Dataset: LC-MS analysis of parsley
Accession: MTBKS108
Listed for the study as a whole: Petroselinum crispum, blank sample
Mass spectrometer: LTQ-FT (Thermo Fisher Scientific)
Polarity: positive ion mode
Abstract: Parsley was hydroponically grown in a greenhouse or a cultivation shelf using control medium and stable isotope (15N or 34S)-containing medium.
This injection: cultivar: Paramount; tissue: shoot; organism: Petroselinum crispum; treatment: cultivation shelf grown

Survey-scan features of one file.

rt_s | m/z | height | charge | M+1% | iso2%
3170 | 1099.096 | 8.0e4 | - | - | -
3170 | 865.350 | 6.2e4 | - | - | -
3170 | 449.240 | 4.2e4 | - | - | -
3170 | 750.205 | 3.8e4 | - | - | -
3176 | 609.344 | 3.6e4 | - | - | -
3176 | 880.282 | 3.3e4 | - | - | -
3180 | 851.257 | 1.0e5 | 1 | 40 | -
3180 | 857.219 | 8.4e4 | - | - | -
3180 | 455.155 | 5.5e4 | - | - | -
3185 | 995.376 | 7.4e4 | - | - | -
3185 | 677.281 | 7.2e4 | 1 | 46 | -
3185 | 964.822 | 4.9e4 | - | - | -
3185 | 207.159 | 3.2e4 | - | - | -
3190 | 647.272 | 1.3e5 | - | - | -
3190 | 425.092 | 4.0e4 | - | - | -
3190 | 967.414 | 3.9e4 | - | - | -
3190 | 1120.591 | 3.6e4 | - | - | -
3195 | 509.165 | 1.8e5 | - | - | -
3195 | 473.146 | 4.6e4 | - | - | -
3195 | 519.961 | 2.3e4 | - | - | -
3200 | 592.294 | 6.1e4 | - | - | -
3200 | 661.290 | 2.6e4 | - | - | -
3200 | 839.164 | 2.3e4 | - | - | -
3205 | 575.269 | 5.2e4 | - | - | -
3205 | 658.216 | 3.2e4 | - | - | -
3210 | 632.286 | 2.7e4 | - | - | -
3214 | 411.092 | 1.2e5 | - | - | -
3218 | 865.349 | 1.8e5 | - | - | -
3218 | 771.212 | 3.9e4 | - | - | -
3222 | 879.290 | 1.7e5 | 1 | 43 | -
3222 | 797.191 | 1.4e5 | - | - | -
3222 | 619.275 | 1.3e5 | 1 | 34 | -
3222 | 815.238 | 8.8e4 | 1 | 49 | -
3222 | 1122.352 | 3.2e4 | - | - | -
3222 | 1105.712 | 3.1e4 | - | - | -
3222 | 425.290 | 2.9e4 | - | - | -
3222 | 207.086 | 2.7e4 | - | - | -
3222 | 518.465 | 2.3e4 | - | - | -
3227 | 519.113 | 3.9e4 | - | - | -
3227 | 748.646 | 3.6e4 | - | - | -
3227 | 456.279 | 3.4e4 | - | - | -
3232 | 861.153 | 1.4e5 | - | - | -
3232 | 331.121 | 5.8e4 | - | - | -
3232 | 481.136 | 2.5e4 | - | - | -
3236 | 763.204 | 6.3e4 | - | - | -
3236 | 673.224 | 3.0e4 | - | - | -
3240 | 995.375 | 1.5e5 | 1 | 53 | -
3240 | 635.201 | 1.4e5 | - | - | -
3240 | 514.285 | 5.7e4 | - | - | -
3240 | 801.221 | 5.4e4 | 1 | 46 | -
3240 | 693.280 | 3.7e4 | - | - | -
3240 | 853.264 | 2.6e4 | - | - | -
3245 | 507.354 | 3.9e4 | - | - | -
3249 | 183.086 | 1.3e5 | - | - | -
3249 | 649.291 | 5.7e4 | - | - | -
3249 | 1098.420 | 2.5e4 | - | - | -
3254 | 324.207 | 4.2e4 | - | - | -
3254 | 547.156 | 3.3e4 | - | - | -
3258 | 526.229 | 7.4e4 | - | - | -
3258 | 679.300 | 4.0e4 | - | - | -
3263 | 309.097 | 2.0e5 | - | - | -
3263 | 473.144 | 1.0e5 | - | - | -
3268 | 1023.331 | 1.9e5 | - | - | -
3268 | 490.170 | 1.1e5 | 1 | 28 | -
3272 | 685.176 | 8.0e4 | - | - | -
3272 | 196.017 | 2.8e4 | - | - | -
3272 | 537.291 | 2.3e4 | - | - | -
3276 | 675.266 | 1.3e5 | 1 | 49 | -
3276 | 373.139 | 8.0e4 | - | - | -
3276 | 677.279 | 5.3e4 | - | - | -
3276 | 770.193 | 4.1e4 | - | - | -
3276 | 981.361 | 3.9e4 | - | - | -
3280 | 618.306 | 6.7e4 | - | - | -
3280 | 658.211 | 3.7e4 | - | - | -
3280 | 516.973 | 3.3e4 | - | - | -
3285 | 456.280 | 1.1e5 | - | - | -
3285 | 581.259 | 1.0e5 | - | - | -
3285 | 616.292 | 5.7e4 | - | - | -
3285 | 288.117 | 4.4e4 | - | - | -
3285 | 691.268 | 2.6e4 | - | - | -
3290 | 563.140 | 6.6e4 | - | - | -
3294 | 808.237 | 1.6e5 | - | - | -
3298 | 1005.266 | 1.9e5 | 1 | 55 | -
3298 | 379.232 | 1.4e5 | - | - | -
3298 | 533.256 | 1.3e5 | - | - | -
3298 | 549.231 | 1.2e5 | - | - | -
3298 | 511.275 | 7.6e4 | - | - | -
3298 | 217.180 | 6.6e4 | - | - | -
3301 | 937.374 | 1.3e5 | - | - | -
3301 | 733.193 | 6.7e4 | 2 | 83 | -
3301 | 718.292 | 4.7e4 | - | - | -
3301 | 1120.594 | 4.4e4 | - | - | -
3301 | 671.106 | 3.3e4 | - | - | -
3301 | 712.131 | 2.9e4 | - | - | -
3303 | 471.150 | 1.1e5 | - | - | -
3303 | 947.222 | 7.6e4 | 1 | 61 | -
3307 | 797.192 | 7.3e4 | - | - | -
3307 | 656.095 | 6.6e4 | - | - | -
3307 | 436.123 | 5.0e4 | - | - | -
3310 | 582.248 | 1.5e5 | 1 | 32 | -
